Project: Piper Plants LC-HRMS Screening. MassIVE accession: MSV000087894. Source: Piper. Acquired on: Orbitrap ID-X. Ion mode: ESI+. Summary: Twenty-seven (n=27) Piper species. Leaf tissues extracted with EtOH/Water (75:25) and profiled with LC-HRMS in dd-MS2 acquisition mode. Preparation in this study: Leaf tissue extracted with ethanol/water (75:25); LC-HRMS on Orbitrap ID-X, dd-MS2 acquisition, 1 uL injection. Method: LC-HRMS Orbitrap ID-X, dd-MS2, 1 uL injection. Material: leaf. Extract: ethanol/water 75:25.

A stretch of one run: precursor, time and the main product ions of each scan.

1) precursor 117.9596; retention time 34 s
58.065 100
59.073 62
59.930 4
76.933 8
94.943 3

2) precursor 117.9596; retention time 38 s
58.065 100
59.073 62
59.930 3
76.933 6
94.943 3

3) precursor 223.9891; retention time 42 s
98.978 22
116.988 72
126.973 8
134.999 100
144.983 32
153.010 13
162.994 97
172.978 29
190.989 100
218.984 26

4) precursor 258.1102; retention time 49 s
60.081 10
86.096 21
104.107 100
125.000 24
184.073 9

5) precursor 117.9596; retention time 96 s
58.065 100
59.073 61
76.933 6

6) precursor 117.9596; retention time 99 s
58.065 100
59.073 61
76.933 7

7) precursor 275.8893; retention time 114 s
70.065 14
98.060 30
162.878 16
175.040 13
180.890 53
190.027 38
190.873 14
205.051 100
208.885 58
226.895 14

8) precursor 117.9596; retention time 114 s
58.065 100
59.073 62
76.933 6

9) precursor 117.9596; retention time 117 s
58.065 100
59.073 60
59.930 3
76.933 6

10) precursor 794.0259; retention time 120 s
163.039 46
205.966 13
234.970 19
235.977 19
251.972 16
275.972 100
276.979 11
287.972 16
349.986 7
377.982 12

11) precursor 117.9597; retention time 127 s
58.065 100
59.073 63
76.933 6

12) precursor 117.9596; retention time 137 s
58.065 100
59.073 63
76.933 5

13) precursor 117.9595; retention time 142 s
58.065 100
59.073 60

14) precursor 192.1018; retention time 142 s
105.070 5
148.076 4
149.084 15
177.080 100
192.103 55

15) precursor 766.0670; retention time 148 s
147.044 100
157.966 4
219.983 7
245.997 12
259.976 9
260.984 6
272.986 12
275.972 10
277.988 6
285.993 27

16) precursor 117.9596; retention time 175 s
58.065 100
59.073 64
76.933 5

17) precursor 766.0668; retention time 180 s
144.959 6
147.045 100
157.967 7
173.962 7
218.976 6
259.978 19
260.986 13
272.987 20
275.974 13
285.995 21

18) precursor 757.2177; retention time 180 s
147.045 35
325.073 100
337.073 57
379.084 92
403.085 42
409.095 48
421.096 38
427.105 35
439.106 35
457.116 58

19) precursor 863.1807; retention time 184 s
257.044 18
299.056 37
349.071 9
359.851 7
367.083 18
395.077 100
531.089 12
545.108 11
573.106 10
617.202 8

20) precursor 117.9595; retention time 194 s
58.065 100
59.073 62
76.933 4

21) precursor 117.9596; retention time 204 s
58.065 100
59.073 62
76.933 5

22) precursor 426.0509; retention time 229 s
194.974 8
217.990 7
223.977 69
237.956 10
241.988 21
246.993 100
265.003 11
314.995 12
316.003 8
343.998 44

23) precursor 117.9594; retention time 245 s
58.065 100
59.073 60
76.933 3

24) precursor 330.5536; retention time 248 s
69.033 5
132.958 5
137.059 46
143.049 22
151.075 6
175.075 26
192.102 100

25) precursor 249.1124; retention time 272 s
103.055 5
118.066 11
120.081 100
146.061 14
188.072 4

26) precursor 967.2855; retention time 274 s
145.028 12
175.039 7
177.055 100
201.054 16
295.059 9
307.059 8
325.107 13
337.071 16
379.081 13
403.083 10

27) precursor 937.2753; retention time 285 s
145.029 12
175.041 9
177.056 100
201.056 12
325.110 18
337.072 13
349.074 7
361.073 6
379.084 7
391.087 12

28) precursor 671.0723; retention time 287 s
287.056 14
343.998 29
407.079 14
452.022 9
460.995 13
462.004 16
463.010 12
464.017 10
477.997 10
492.014 100

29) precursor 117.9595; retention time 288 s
58.065 100
59.073 64
76.933 6

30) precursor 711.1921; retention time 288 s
117.084 5
147.047 100
307.067 5
325.078 6
337.078 15
379.087 9
391.090 14
409.100 5
491.126 5
525.127 5

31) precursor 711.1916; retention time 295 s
147.046 100
259.743 6
279.042 5
337.073 9
379.086 17
391.090 16
409.096 11

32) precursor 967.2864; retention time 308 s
145.028 21
145.983 6
175.039 9
177.055 100
207.065 12
249.111 7
313.072 9
337.070 10
349.074 8
609.659 7

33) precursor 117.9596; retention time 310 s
58.065 100
59.073 61
76.933 5

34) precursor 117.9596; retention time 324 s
58.065 100
59.073 60
76.933 5

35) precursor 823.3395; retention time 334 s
138.091 6
287.103 6
299.102 14
418.175 11
422.171 7
450.201 9
464.180 9
476.181 26
494.191 100
496.207 15

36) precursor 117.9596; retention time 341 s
58.065 100
59.073 60
76.933 4

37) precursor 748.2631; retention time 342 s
121.067 9
149.063 23
167.074 32
177.059 22
181.054 54
181.090 20
191.053 10
191.074 100
209.085 29
223.047 16

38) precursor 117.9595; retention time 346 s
58.065 100
59.073 60
76.933 4

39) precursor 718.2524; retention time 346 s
127.041 10
137.062 21
149.062 15
151.041 42
167.073 15
177.057 19
181.052 29
181.089 14
191.073 100
209.084 22

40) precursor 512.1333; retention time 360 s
175.148 6
185.961 14
186.963 6
216.975 6
249.057 10
258.990 5
264.080 13
265.088 100
266.092 8
283.099 18

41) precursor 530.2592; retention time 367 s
71.049 4
85.065 8
133.102 10
147.045 100
151.112 11
169.123 11
187.134 8

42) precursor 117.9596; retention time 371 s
58.065 100
59.073 65

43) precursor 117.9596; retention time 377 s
58.065 100
59.073 63

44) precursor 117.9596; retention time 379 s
58.065 100
59.073 62

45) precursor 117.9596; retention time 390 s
58.065 100
59.073 62

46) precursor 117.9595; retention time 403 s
58.065 100
59.073 62

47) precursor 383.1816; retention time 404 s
114.056 46
142.087 20
147.045 10
175.040 27
179.071 16
181.087 86
182.091 100
193.051 26
207.067 42
224.101 9

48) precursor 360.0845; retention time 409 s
141.955 6
158.078 6
175.038 9
190.047 16
192.039 100
215.032 88
216.039 26
217.048 11
329.087 29
353.742 6

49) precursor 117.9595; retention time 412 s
58.065 100
59.073 63

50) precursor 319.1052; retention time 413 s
91.054 17
119.049 57
147.044 74
175.039 100
176.043 3
179.069 4
207.065 57
208.068 4

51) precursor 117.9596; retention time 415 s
58.065 100
59.073 65

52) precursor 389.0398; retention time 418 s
79.102 7
85.922 6
123.863 6
180.064 8
231.063 18
232.067 19
234.989 9
263.216 6
328.116 17
329.119 100

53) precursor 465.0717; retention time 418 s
100.112 46
223.006 55
236.014 58
252.008 43
264.008 60
266.995 75
280.003 88
281.012 49
307.998 100
322.014 50

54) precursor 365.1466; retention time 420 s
98.060 7
147.044 5
148.052 7
165.055 21
167.070 5
176.047 14
177.055 49
180.078 100
193.050 5
208.073 39

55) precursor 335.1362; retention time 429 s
98.060 23
118.041 9
135.044 15
146.036 14
147.044 24
150.067 100
161.060 10
163.039 9
177.055 9
178.063 18

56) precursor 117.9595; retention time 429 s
58.065 100
59.073 61

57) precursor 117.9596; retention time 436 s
58.065 100
59.073 65

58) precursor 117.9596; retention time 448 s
58.065 100
59.073 64

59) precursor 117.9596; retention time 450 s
58.065 100
59.073 61

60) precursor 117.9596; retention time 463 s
58.065 100
59.073 61

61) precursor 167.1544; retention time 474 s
56.965 24
78.046 4
84.959 100
98.096 4
102.948 6
102.970 17
120.981 4
123.044 3
139.122 5
167.154 13

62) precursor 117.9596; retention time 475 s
58.065 100
59.073 62

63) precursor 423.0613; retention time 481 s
138.068 3
151.075 23
161.060 35
164.083 89
177.055 8
191.070 16
192.078 100
251.000 3
305.127 14

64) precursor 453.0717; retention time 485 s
179.070 13
181.086 5
191.070 18
194.094 30
207.065 6
222.089 100
335.137 8

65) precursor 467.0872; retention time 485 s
101.059 4
179.071 13
181.086 8
191.070 14
194.094 25
207.065 6
222.089 100
309.927 4
363.194 4
432.750 4

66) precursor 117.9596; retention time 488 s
58.065 100
59.073 64

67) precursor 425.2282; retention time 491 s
98.060 77
181.086 61
223.097 100
268.892 4
333.102 3

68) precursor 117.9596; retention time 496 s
58.065 100
59.073 63

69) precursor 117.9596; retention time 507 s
58.065 100
59.073 63

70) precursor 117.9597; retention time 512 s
58.065 100
59.073 61

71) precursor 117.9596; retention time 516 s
58.065 100
59.073 61

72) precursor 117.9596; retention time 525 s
58.065 100
59.073 64

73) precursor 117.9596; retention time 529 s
58.065 100
59.073 62

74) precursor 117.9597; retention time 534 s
58.065 100
59.073 64

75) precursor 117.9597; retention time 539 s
58.065 100
59.073 60

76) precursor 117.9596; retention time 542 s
58.065 100
59.073 63

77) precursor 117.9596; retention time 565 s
58.065 100
59.073 62

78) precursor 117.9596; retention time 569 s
58.065 100
59.073 61

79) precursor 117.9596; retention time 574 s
58.065 100
59.073 63

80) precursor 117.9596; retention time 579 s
58.065 100
59.073 62

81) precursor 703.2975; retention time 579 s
497.192 29
556.205 21
557.212 16
629.237 14
630.244 22
633.265 10
657.267 100
658.274 92
659.279 12
685.298 62

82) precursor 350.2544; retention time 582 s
105.073 42
109.032 14
115.094 15
133.104 100
135.084 16
143.089 25
171.120 22
190.974 5
274.173 5
331.712 5

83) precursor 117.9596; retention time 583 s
58.065 100
59.073 62

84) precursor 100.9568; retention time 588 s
58.029 7
59.060 100
59.930 5
60.044 31

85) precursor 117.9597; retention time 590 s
58.065 100
59.073 61

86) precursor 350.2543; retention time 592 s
87.062 12
91.021 14
105.073 48
109.031 15
115.094 74
133.104 100
135.083 21
143.089 43
171.120 35

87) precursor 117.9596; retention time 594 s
58.065 100
59.073 59

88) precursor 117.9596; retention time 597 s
58.065 100
59.073 62

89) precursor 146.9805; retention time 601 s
64.927 100
79.054 10
91.055 5
105.954 12
123.965 6

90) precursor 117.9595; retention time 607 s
58.065 100
59.073 62

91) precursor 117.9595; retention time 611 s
58.065 100
59.073 64

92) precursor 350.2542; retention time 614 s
87.062 24
91.021 14
105.073 43
107.052 12
109.031 19
115.094 93
133.104 100
135.083 22
143.089 67
171.120 36

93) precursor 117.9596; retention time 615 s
58.065 100
59.073 65

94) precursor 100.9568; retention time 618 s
58.029 7
59.060 100
60.044 28
89.937 4

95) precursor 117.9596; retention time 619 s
58.065 100
59.073 62

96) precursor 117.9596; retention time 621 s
58.065 100
59.073 62

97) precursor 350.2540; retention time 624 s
91.021 7
105.073 40
109.032 19
115.094 14
133.105 100
135.084 17
143.089 28
156.121 8
171.121 22
175.076 7

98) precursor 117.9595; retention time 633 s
58.065 100
59.073 64
95.049 3

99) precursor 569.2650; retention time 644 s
98.060 88
135.045 39
150.092 39
178.088 65
197.060 10
201.056 50
227.072 70
272.130 100
298.146 26
399.126 9

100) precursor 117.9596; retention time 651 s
58.065 100
59.073 63

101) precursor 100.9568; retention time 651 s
55.054 3
58.029 5
59.060 100
60.044 33

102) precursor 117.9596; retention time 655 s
58.065 100
59.073 60

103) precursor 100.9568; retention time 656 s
55.054 4
58.029 6
59.061 100
60.045 29

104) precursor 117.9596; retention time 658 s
58.065 100
59.073 61

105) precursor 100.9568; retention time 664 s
56.058 3
58.029 5
59.060 100
60.044 32

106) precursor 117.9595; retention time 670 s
58.065 100
59.073 62

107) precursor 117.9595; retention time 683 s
58.065 100
59.073 63
76.933 3

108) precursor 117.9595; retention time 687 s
58.065 100
59.073 62

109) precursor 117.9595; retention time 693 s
58.065 100
59.073 62
95.049 4

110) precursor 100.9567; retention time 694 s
58.029 6
59.060 100
60.044 24

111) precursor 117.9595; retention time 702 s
58.065 100
59.073 63
76.933 3
95.049 3

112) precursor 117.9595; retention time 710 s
58.065 100
59.073 60

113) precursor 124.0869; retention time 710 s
83.061 23
96.045 10
124.087 100

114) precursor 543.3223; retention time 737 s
72.081 46
98.060 100
131.050 12
133.066 19
135.045 30
161.061 16
227.072 18
246.187 24
345.187 8
373.182 12

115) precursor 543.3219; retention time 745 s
72.081 33
98.060 100
133.066 11
135.045 8
150.092 7
175.113 13
227.072 39
246.187 45
272.131 7
298.146 17

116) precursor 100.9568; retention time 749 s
58.029 4
59.060 100
60.044 19

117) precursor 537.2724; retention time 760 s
72.049 5
203.860 6
268.167 21
282.280 30
537.273 100

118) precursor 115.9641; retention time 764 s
58.065 100
59.073 62
